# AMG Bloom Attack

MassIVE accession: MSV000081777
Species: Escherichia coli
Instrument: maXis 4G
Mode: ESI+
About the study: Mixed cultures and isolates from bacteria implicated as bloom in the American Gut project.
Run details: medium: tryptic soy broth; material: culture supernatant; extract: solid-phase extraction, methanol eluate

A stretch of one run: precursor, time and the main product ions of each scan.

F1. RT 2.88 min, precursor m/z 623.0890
strong (>30%): 229.062
medium (5-30%): 212.017 230.064 281.036 309.021 395.033 440.073 606.069 607.069
weak (<5%): 86.060 120.032 156.038 167.014 183.074 213.019 282.040 344.045 396.036 441.074 447.043 492.047 623.086

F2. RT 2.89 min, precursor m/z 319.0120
strong (>30%): 177.989 273.025 319.011
medium (5-30%): 132.003 135.996 144.992 159.986 178.992 186.987 187.970 204.990 205.973 274.026
weak (<5%): 105.002 120.032 132.984 151.974 206.986 216.980 255.019 303.988

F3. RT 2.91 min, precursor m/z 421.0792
strong (>30%): 151.063 207.031 215.054
medium (5-30%): 152.065 179.046 208.034 216.057
weak (<5%): 136.046

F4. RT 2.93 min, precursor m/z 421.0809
strong (>30%): 151.063 207.032 215.055
medium (5-30%): 152.067 179.048 208.036 216.056
weak (<5%): 152.045 169.066

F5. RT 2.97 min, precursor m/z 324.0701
strong (>30%): 179.050 324.070
medium (5-30%): 137.018 150.021 151.066 207.035
weak (<5%): 96.042 121.030 123.044 135.039 136.045 138.023 151.029 152.034 164.035 167.053 178.007 180.052 181.065 208.038 225.037 278.081

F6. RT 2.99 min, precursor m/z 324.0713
strong (>30%): 178.021 179.049 324.072
medium (5-30%): 86.065 120.037 132.031 137.021 150.028 151.066 207.037 278.083
weak (<5%): 117.014 119.027 123.044 139.070 151.022 152.036 180.059 211.971 222.040 240.046 322.097

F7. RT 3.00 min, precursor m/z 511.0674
strong (>30%): 130.017 227.034 255.019 283.004
medium (5-30%): 228.037 229.070 256.022 284.007 380.021
weak (<5%): 131.020 230.073 381.024

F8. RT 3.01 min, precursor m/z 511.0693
strong (>30%): 227.036 255.020 283.005
medium (5-30%): 130.017 228.038 229.071 256.023 284.008 380.023
weak (<5%): 131.020 230.073

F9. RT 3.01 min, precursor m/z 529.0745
strong (>30%): 130.017 227.035 229.071 255.020 283.005
medium (5-30%): 228.037 256.022 284.010 380.022
weak (<5%): 131.019 134.046 158.003 230.074 257.027 319.060 381.024

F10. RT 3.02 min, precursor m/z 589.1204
strong (>30%): 236.053 326.089
medium (5-30%): 133.974 150.995 151.979 162.990 184.008 219.033 229.071 237.041 264.039 265.041 319.030 327.092 347.013
weak (<5%): 86.064 132.991 148.058 163.993 230.073 245.025 361.060

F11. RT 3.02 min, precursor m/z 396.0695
strong (>30%): 154.066 212.040 223.063 229.072 279.030 353.067
medium (5-30%): 86.064 126.044 136.027 154.029 185.039 194.048 195.019 223.005 224.065 251.048 269.052 280.079 325.087 350.080 394.091 396.068

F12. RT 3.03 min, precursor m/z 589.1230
strong (>30%): 236.055 264.040 326.091
medium (5-30%): 133.975 150.996 151.980 162.992 184.009 219.035 229.072 237.058 245.024 319.029 327.093 347.016
weak (<5%): 86.065 148.059 151.994 185.010 220.037 230.075 265.042

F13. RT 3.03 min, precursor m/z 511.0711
strong (>30%): 130.017 227.036 229.073 255.021 283.005
medium (5-30%): 86.064 116.027 120.038 158.001 228.039 245.023 256.024 284.012
weak (<5%): 131.019 136.025 146.028 167.057 171.088 193.068 270.029 335.032 380.019

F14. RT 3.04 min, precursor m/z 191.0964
strong (>30%): 115.073 117.049
medium (5-30%): 80.019 82.034 84.038 99.044 107.013 118.051 135.053 135.070 146.026 148.024 173.094 191.098
weak (<5%): 86.935

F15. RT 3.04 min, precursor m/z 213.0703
strong (>30%): 213.071
weak (<5%): 98.025 105.028 138.073 140.032 140.095 146.006 154.022 168.019 168.068 171.056 184.085 195.003 208.998 211.061 211.228

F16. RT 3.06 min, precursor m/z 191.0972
strong (>30%): 115.070
medium (5-30%): 77.029 99.045 116.072 117.049 119.035 123.046 132.972 143.984 144.014 148.057 151.007 167.920 173.095 188.971

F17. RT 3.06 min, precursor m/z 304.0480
strong (>30%): 230.000 286.043
medium (5-30%): 105.035 119.031 132.036 171.007 188.078 192.034 231.005 234.067 258.059 287.046 304.049
weak (<5%): 91.020 115.010 117.027 130.019 172.011 174.030 184.013 186.026 276.063

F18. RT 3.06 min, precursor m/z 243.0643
strong (>30%): 243.064
medium (5-30%): 120.038 121.033 134.036 147.039 152.040 213.061 225.060
weak (<5%): 91.022 99.994 122.039 123.051 133.026 143.017 151.034 153.041 156.028 182.031 197.042 209.035 211.043 226.063

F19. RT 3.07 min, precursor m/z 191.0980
strong (>30%): 115.071
medium (5-30%): 77.032 116.074 117.053 191.098
weak (<5%): 97.066 99.045

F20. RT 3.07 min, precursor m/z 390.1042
strong (>30%): 132.034 188.078 273.065 277.059 390.105
medium (5-30%): 105.033 117.017 120.038 130.021 133.038 189.081 231.069 245.080 278.062
weak (<5%): 118.023 119.030 131.027 144.030 159.049 217.096 246.083 274.068

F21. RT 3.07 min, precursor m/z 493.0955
strong (>30%): 194.050 223.068 279.038
medium (5-30%): 154.069 195.052 215.065 224.069 229.075 251.051 269.056 348.071 376.057 447.105 493.094
weak (<5%): 120.037 124.035 138.008 166.067 280.037 349.078 377.064 448.106

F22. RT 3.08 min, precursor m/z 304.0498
strong (>30%): 230.002 286.045 304.049
medium (5-30%): 117.030 132.031 171.012 174.032 185.015 186.023 188.076 192.040 199.031 200.039 202.017 210.066 228.027 231.001 234.069 240.057 244.012 258.061 287.047

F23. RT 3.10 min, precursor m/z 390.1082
strong (>30%): 120.039 188.080 245.082 273.068 277.062 390.107
medium (5-30%): 86.066 118.025 130.011 131.027 132.035 150.026 156.047 159.037 182.028 188.008 189.083 204.009 205.030 231.073 256.066 278.068

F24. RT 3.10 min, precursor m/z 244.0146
strong (>30%): 170.038 198.024 216.028
medium (5-30%): 86.063 103.018 105.034 107.009 121.043 128.019 131.005 132.969 146.068 149.008 154.026 168.026 169.026 171.040 181.040 187.000 198.083 199.020 217.034

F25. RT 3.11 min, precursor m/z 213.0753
strong (>30%): 213.075
weak (<5%): 86.063 87.069 97.986 99.029 105.031 114.055 131.001 138.049 153.020 165.024 168.021 168.057 168.111 170.988 171.971 184.088 185.097 188.991 205.954 210.104 211.080

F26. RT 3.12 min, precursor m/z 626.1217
strong (>30%): 178.001 183.089 205.987 211.074 273.043 301.030 326.099 398.050
medium (5-30%): 116.031 159.997 179.005 184.091 187.983 206.990 212.075 229.078 274.046 302.032 327.100 399.052 511.095
weak (<5%): 512.090

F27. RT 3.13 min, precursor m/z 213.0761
strong (>30%): 213.076
weak (<5%): 79.028 81.046 95.032 96.050 98.028 99.030 111.042 114.053 128.028 136.071 144.010 152.019 155.015 167.013 168.004 168.020 171.025 184.088 185.015 185.104 196.010

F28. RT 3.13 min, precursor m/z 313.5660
strong (>30%): 116.032 178.003 205.988 273.044 301.031
medium (5-30%): 86.067 117.035 159.998 179.003 183.089 187.982 205.005 274.048 302.033
weak (<5%): 132.012 186.039 187.000 206.991 217.001 231.009 255.040

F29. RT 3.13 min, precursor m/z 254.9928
strong (>30%): 181.017 227.007 254.993
medium (5-30%): 154.013 182.000 182.020 209.002 228.010 236.989
weak (<5%): 128.012 155.013 179.000 180.007 183.003 237.993

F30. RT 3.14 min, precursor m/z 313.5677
strong (>30%): 116.032 178.003 205.989 273.047 301.032
medium (5-30%): 86.068 132.013 159.998 179.006 183.090 187.984 205.005 206.992 274.049 302.035
weak (<5%): 117.035 160.998 217.004 231.013 255.044 303.039
